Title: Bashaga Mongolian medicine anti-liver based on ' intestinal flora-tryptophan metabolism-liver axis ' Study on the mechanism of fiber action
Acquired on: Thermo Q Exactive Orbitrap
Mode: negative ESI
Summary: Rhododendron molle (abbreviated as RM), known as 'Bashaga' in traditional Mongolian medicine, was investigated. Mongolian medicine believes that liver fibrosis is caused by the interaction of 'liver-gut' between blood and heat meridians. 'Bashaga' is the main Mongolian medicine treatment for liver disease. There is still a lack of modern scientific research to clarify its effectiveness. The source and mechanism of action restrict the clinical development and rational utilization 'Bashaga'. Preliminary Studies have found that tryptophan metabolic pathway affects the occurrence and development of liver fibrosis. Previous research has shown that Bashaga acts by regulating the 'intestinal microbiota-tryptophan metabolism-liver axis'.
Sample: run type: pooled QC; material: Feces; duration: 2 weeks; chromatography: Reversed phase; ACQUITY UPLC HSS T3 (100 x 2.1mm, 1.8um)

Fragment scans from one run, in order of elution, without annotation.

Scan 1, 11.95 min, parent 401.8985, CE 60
mz,intensity
61.9869,9999

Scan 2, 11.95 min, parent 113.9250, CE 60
mz,intensity
97.9299,9999
113.9248,2163

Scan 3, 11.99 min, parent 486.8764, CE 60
mz,intensity
75.5318,1380
92.3425,9999
101.5938,1555
102.7691,1528
132.0806,1794

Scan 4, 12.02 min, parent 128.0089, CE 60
mz,intensity
57.0427,5512
70.8981,6493
99.9246,9999

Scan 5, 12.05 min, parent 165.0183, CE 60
mz,intensity
61.3611,613
66.0083,9999
71.8473,664
89.9240,1337
92.3399,1157
92.3449,1063
129.0320,669
130.2190,663

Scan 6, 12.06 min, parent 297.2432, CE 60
mz,intensity
58.3354,3950
58.4768,4560
61.9868,9999
66.5359,4299
74.2620,4580
92.3428,8344
92.5186,5405
139.5851,5043
198.4110,4797

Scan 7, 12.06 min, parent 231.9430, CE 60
mz,intensity
61.9869,9999

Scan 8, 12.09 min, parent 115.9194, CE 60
mz,intensity
99.9244,9999
100.9246,821
115.9193,1405

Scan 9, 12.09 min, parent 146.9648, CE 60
mz,intensity
61.9869,9999

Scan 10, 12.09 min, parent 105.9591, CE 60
mz,intensity
55.9990,127
64.0052,256
65.0130,371
105.9591,9999

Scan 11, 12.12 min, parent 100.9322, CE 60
mz,intensity
99.9244,9999
100.9245,836
100.9322,754
100.9595,579

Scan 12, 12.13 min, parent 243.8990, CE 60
mz,intensity
61.9869,9999

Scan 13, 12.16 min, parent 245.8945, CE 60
mz,intensity
61.9869,9999

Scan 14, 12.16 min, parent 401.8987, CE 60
mz,intensity
61.9869,9999

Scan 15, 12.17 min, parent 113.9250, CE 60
mz,intensity
97.9300,9999
113.9250,2658

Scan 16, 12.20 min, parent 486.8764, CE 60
mz,intensity
75.8415,4506
92.3397,9799
92.3457,9999
94.4141,4292
174.9597,4008
211.2351,4970
324.6575,4917
334.4342,4658

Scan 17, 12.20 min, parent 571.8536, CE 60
mz,intensity
92.3448,9999
97.0310,1597
97.9732,1800
101.8049,1698
115.7974,2093
243.5272,1905
251.6570,2069

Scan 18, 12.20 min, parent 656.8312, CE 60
mz,intensity
92.3413,9999
100.5158,1335
142.4011,1521
161.7311,1565
283.8981,1567
521.0196,2046

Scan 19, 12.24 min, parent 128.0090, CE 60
mz,intensity
52.1468,5830
61.3899,5650
64.7215,6597
92.3443,9999
99.9246,8660
106.2707,6461
126.4133,5982

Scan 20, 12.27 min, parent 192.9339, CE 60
mz,intensity
56.0377,1919
65.9970,9999
99.9243,3032
109.9326,3222

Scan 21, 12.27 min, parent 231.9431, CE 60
mz,intensity
61.9869,9999

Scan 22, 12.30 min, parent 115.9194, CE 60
mz,intensity
99.9244,9999
100.9245,786
115.9194,1407

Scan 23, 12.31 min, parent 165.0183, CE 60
mz,intensity
61.9869,1354
66.0083,9999
89.9241,5034
109.1206,776

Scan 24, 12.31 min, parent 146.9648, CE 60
mz,intensity
61.9869,9999

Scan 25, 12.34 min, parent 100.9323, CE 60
mz,intensity
99.9244,9999
100.9245,829
100.9322,907
100.9594,284

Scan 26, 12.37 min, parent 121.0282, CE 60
mz,intensity
61.9869,9999
65.9971,8842
81.5512,6528
92.3417,9047
92.7984,6249
108.7602,6083
112.0541,5473

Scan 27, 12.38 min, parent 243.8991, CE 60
mz,intensity
61.9869,9999

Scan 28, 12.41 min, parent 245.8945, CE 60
mz,intensity
61.9869,9999

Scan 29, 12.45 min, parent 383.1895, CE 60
mz,intensity
61.9869,1582
99.9245,9394
100.9319,374
115.9197,2342
116.9272,9999
117.9276,793
139.1326,327
193.9897,353
236.9404,405

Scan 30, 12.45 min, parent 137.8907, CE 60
mz,intensity
59.0123,582
93.0331,1040
99.9244,9999
100.9245,4133
101.9227,947
122.9154,535
137.8910,744

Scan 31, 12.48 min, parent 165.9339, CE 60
mz,intensity
66.0083,9999
80.8093,790
89.9243,1120
101.3119,671

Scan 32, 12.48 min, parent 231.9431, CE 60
mz,intensity
61.9869,9999

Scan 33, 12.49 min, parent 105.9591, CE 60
mz,intensity
52.0340,116
64.0053,169
65.0130,599
105.9590,9999

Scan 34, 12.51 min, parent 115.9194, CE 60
mz,intensity
99.9244,9999
100.9245,813
115.9193,1251

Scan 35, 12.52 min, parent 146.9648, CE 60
mz,intensity
61.9869,9999

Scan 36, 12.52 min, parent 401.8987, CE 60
mz,intensity
61.9869,9999

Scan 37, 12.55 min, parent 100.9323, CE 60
mz,intensity
99.9244,9999
100.9246,803
100.9322,854
100.9596,580

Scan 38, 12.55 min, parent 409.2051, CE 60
mz,intensity
99.9244,9999
115.9197,3669
116.9197,1159
116.9269,8466
131.9263,894
164.8092,1003
264.8533,858

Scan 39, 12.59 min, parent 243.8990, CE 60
mz,intensity
61.9869,9999

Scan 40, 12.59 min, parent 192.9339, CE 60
mz,intensity
65.9970,4692
99.9242,9999
140.0424,2063
191.1063,2021

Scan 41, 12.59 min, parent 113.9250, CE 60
mz,intensity
97.9299,9999
113.9249,2295

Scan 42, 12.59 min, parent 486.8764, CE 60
mz,intensity
82.0294,6420
155.0222,8627
167.0224,7563
182.0659,8847
205.8848,9999
456.1266,9086

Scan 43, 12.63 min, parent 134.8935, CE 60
mz,intensity
99.9244,9999
100.9245,1122
134.8934,4050

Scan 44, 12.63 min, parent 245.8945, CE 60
mz,intensity
61.9869,9999

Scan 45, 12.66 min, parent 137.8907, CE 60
mz,intensity
93.0331,3132
94.0362,621
99.9244,9999
100.9243,3779
101.9227,2041
101.9290,655
120.1500,659
137.8906,1125

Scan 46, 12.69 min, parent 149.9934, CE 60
mz,intensity
61.9869,9999
63.9910,8158
73.0448,5717
78.9354,5927
80.1047,4387
87.0076,5229
113.0164,4926
118.8983,5273

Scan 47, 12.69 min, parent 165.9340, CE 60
mz,intensity
50.9751,486
55.3506,476
57.7341,515
66.0083,9999
76.2801,614
92.3423,818

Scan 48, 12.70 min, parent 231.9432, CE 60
mz,intensity
61.9869,9999

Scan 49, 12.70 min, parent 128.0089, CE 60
mz,intensity
71.0775,4343
92.9666,4958
99.9246,9999
113.0242,5122

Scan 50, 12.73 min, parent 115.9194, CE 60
mz,intensity
99.9244,9999
100.9245,842
115.9194,1170

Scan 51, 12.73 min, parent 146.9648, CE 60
mz,intensity
61.9869,9999
